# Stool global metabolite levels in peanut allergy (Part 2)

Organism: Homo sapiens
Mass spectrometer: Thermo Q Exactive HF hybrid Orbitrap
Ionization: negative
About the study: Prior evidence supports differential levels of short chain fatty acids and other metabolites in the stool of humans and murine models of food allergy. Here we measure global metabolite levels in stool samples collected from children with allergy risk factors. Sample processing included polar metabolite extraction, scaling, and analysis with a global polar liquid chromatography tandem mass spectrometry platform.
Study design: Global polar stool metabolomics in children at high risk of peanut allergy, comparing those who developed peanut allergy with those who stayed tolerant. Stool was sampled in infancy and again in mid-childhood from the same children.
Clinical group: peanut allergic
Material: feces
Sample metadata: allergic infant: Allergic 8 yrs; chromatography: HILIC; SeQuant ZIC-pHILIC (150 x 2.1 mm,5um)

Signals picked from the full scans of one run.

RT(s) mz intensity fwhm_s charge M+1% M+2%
676 92.0205 5.7e4 15 - - -
676 199.1699 5.6e4 13 - - -
678 95.0127 2.6e5 17 - - -
678 72.9920 2.0e5 25 - - -
678 245.0275 1.4e5 45 - - -
678 142.9954 7.6e4 9 - - -
678 102.0547 7.5e4 11 - - -
678 129.0549 6.6e4 14 - - -
678 269.0666 5.4e4 7 - - -
678 117.0184 5.2e4 16 - - -
678 309.0830 4.8e4 17 - - -
679 188.1020 2.0e5 18 - - -
679 380.0882 1.7e5 22 - - -
679 137.5088 1.3e5 18 - - -
679 111.0191 1.2e5 25 - - -
679 144.0377 1.1e5 10 - - -
679 186.0515 1.0e5 16 - - -
679 144.0658 9.0e4 7 - - -
679 261.0591 8.7e4 12 - - -
679 113.0455 8.4e4 15 - - -
679 192.3999 7.8e4 10 - - -
679 128.0342 7.4e4 16 - - -
679 193.6730 7.4e4 10 - - -
679 455.0864 7.0e4 12 - - -
679 342.1120 6.8e4 14 - - -
679 188.0922 5.5e4 14 - - -
679 359.2446 5.1e4 11 - - -
679 233.0662 4.9e4 21 - - -
680 381.1013 2.8e5 18 1 19 -
680 124.0310 2.1e5 18 - - -
680 288.1201 1.8e5 16 - - -
680 125.0237 1.5e5 18 - - -
680 117.0549 1.2e5 18 - - -
680 163.0730 1.0e5 10 - - -
680 226.0565 7.8e4 15 - - -
680 437.1163 7.1e4 18 - - -
680 321.0801 7.0e4 15 - - -
680 91.0389 6.8e4 10 - - -
680 460.1669 6.3e4 8 - - -
680 125.0054 6.0e4 7 - - -
680 112.0396 5.8e4 7 - - -
680 131.0900 5.7e4 30 - - -
680 133.0134 4.8e4 17 - - -
680 119.0574 4.6e4 13 - - -
682 93.0336 1.8e5 13 - - -
682 95.0130 1.3e5 9 - - -
682 170.0452 1.1e5 10 - - -
682 214.0716 5.9e4 15 - - -
682 71.0021 5.2e4 13 - - -
684 280.1037 2.2e5 14 - - -
684 241.0352 1.3e5 18 - - -
684 161.0078 1.2e5 8 - - -
684 276.0721 8.6e4 14 - - -
684 405.1181 7.6e4 8 - - -
684 93.5235 7.5e4 7 - - -
684 79.9560 6.8e4 10 - - -
684 233.1026 6.4e4 11 - - -
684 246.0617 4.9e4 11 - - -
684 206.0100 4.9e4 11 - - -
685 144.0660 2.8e5 14 - - -
685 466.1236 1.9e5 15 1 9 -
685 96.9688 1.8e5 65 - - -
685 114.0551 1.6e5 10 - - -
685 204.0507 1.4e5 26 - - -
685 143.1071 1.4e5 28 - - -
685 173.0451 1.3e5 15 - - -
685 115.0755 1.1e5 11 - - -
685 101.0598 8.9e4 31 - - -
685 318.0497 7.5e4 10 - - -
685 176.0710 6.7e4 27 - - -
685 326.0525 6.1e4 14 - - -
685 243.0179 6.0e4 14 - - -
685 212.0559 6.0e4 6 - - -
685 364.0916 6.0e4 11 - - -
685 129.0914 5.1e4 6 - - -
685 163.0607 4.8e4 8 - - -
686 210.0404 1.5e5 11 - - -
686 121.0287 1.4e5 29 - - -
686 249.0217 1.3e5 10 - - -
686 271.0041 8.7e4 11 - - -
686 267.0987 7.5e4 11 - - -
686 129.0550 6.8e4 15 - - -
686 167.9965 6.3e4 12 - - -
686 79.9563 6.1e4 8 - - -
686 163.9992 5.4e4 10 - - -
688 157.1228 1.9e5 121 - - -
688 93.0336 1.5e5 22 - - -
688 90.0268 9.6e4 24 - - -
688 367.1723 8.5e4 11 - - -
688 125.0236 7.7e4 29 - - -
688 341.1198 7.2e4 16 - - -
688 99.0443 6.9e4 18 - - -
688 385.1351 6.7e4 19 - - -
688 145.0300 5.5e4 9 - - -
688 313.0711 5.4e4 10 - - -
688 142.9956 5.3e4 10 - - -
688 308.1351 5.1e4 10 - - -
688 292.0586 5.0e4 8 - - -
688 127.0504 4.8e4 8 - - -
689 180.0298 9.1e4 15 - - -
689 316.0800 7.2e4 14 - - -
689 254.0781 6.8e4 17 - - -
689 80.0106 6.5e4 22 - - -
689 178.0173 6.4e4 13 - - -
689 312.1017 5.3e4 17 - - -
689 219.0507 5.2e4 22 - - -
689 93.0180 4.4e4 7 - - -
690 304.1149 5.8e4 18 - - -
692 183.0295 1.4e5 20 - - -
692 223.1085 1.2e5 15 - - -
692 261.0728 7.9e4 21 - - -
692 167.0432 7.5e4 8 - - -
693 210.0406 1.6e5 10 - - -
693 231.0871 7.8e4 12 - - -
693 76.9689 7.6e4 15 - - -
693 310.1141 5.4e4 12 - - -
694 217.0826 8.1e4 19 - - -
694 125.0350 5.8e4 12 - - -
694 74.9926 5.3e4 24 - - -
694 413.1302 4.5e4 20 - - -
695 335.0440 1.0e5 17 - - -
695 188.1034 9.3e4 14 - - -
695 295.0931 9.1e4 16 - - -
695 293.0422 6.9e4 9 - - -
695 232.0460 6.1e4 15 - - -
695 383.0998 5.6e4 15 - - -
695 132.0375 5.4e4 6 - - -
695 163.0241 4.3e4 6 - - -
697 216.0508 3.1e5 14 1 8 -
697 291.0487 2.0e5 12 - - -
697 348.0910 9.1e4 14 - - -
697 248.0771 8.7e4 15 - - -
697 122.0019 8.7e4 14 - - -
697 483.1364 7.7e4 17 - - -
697 94.9963 7.4e4 34 - - -
697 211.0244 6.5e4 12 - - -
697 271.0610 6.4e4 8 - - -
697 155.0341 6.3e4 15 - - -
697 204.0332 5.7e4 12 - - -
697 123.9014 5.6e4 10 - - -
697 187.0354 5.0e4 15 - - -
697 309.1091 4.8e4 14 - - -
699 234.0616 3.1e5 16 - - -
699 173.0562 2.7e5 14 - - -
699 239.9970 1.8e5 14 - - -
699 262.0567 1.6e5 17 1 8 -
699 114.0552 1.6e5 29 - - -
699 225.0619 6.8e4 12 - - -
699 94.9959 6.6e4 18 - - -
699 202.0716 4.5e4 8 - - -
701 131.0454 3.0e5 14 - - -
701 95.9791 1.4e5 15 - - -
701 117.0548 1.3e5 13 - - -
701 327.0930 8.6e4 8 - - -
701 103.9981 7.8e4 24 - - -
701 111.0051 7.8e4 8 - - -
701 242.9966 6.0e4 13 - - -
701 129.0185 5.7e4 12 - - -
701 246.0156 5.4e4 8 - - -
701 286.0602 5.1e4 12 - - -
702 354.1040 1.2e5 18 - - -
702 423.0903 1.2e5 12 - - -
702 333.0590 1.0e5 12 - - -
702 96.9764 9.0e4 13 - - -
702 337.0628 8.4e4 15 - - -
702 143.0707 7.5e4 15 - - -
702 395.0999 7.5e4 16 - - -
702 94.9627 7.5e4 30 - - -
702 222.9774 6.4e4 10 - - -
702 149.0526 6.1e4 12 - - -
702 105.9351 5.9e4 12 - - -
702 198.0404 5.7e4 12 - - -
702 165.0551 5.7e4 19 - - -
702 146.0195 5.1e4 12 - - -
702 153.0184 4.9e4 15 - - -
704 152.0344 2.2e5 15 - - -
704 246.0438 1.9e5 15 - - -
704 143.1071 1.5e5 51 - - -
704 188.9622 1.5e5 12 - - -
704 186.0251 1.2e5 16 - - -
704 223.0277 1.1e5 10 - - -
704 110.9630 9.7e4 15 - - -
704 229.0351 9.5e4 20 - - -
704 260.0774 9.2e4 18 - - -
704 115.0756 8.9e4 31 - - -
704 246.0981 7.6e4 12 - - -
704 449.1891 7.2e4 12 - - -
704 390.0803 7.1e4 13 - - -
704 89.0084 6.8e4 16 - - -
704 225.0072 6.6e4 21 - - -
704 151.0391 6.3e4 12 - - -
704 154.0138 6.2e4 12 - - -
704 321.0936 5.3e4 8 - - -
704 286.0330 5.0e4 7 - - -
706 173.0926 2.5e5 18 - - -
706 188.0671 1.5e5 16 - - -
706 217.0350 1.4e5 16 - - -
706 280.0202 1.3e5 13 - - -
706 453.1018 1.2e5 10 - - -
706 205.0713 1.1e5 42 - - -
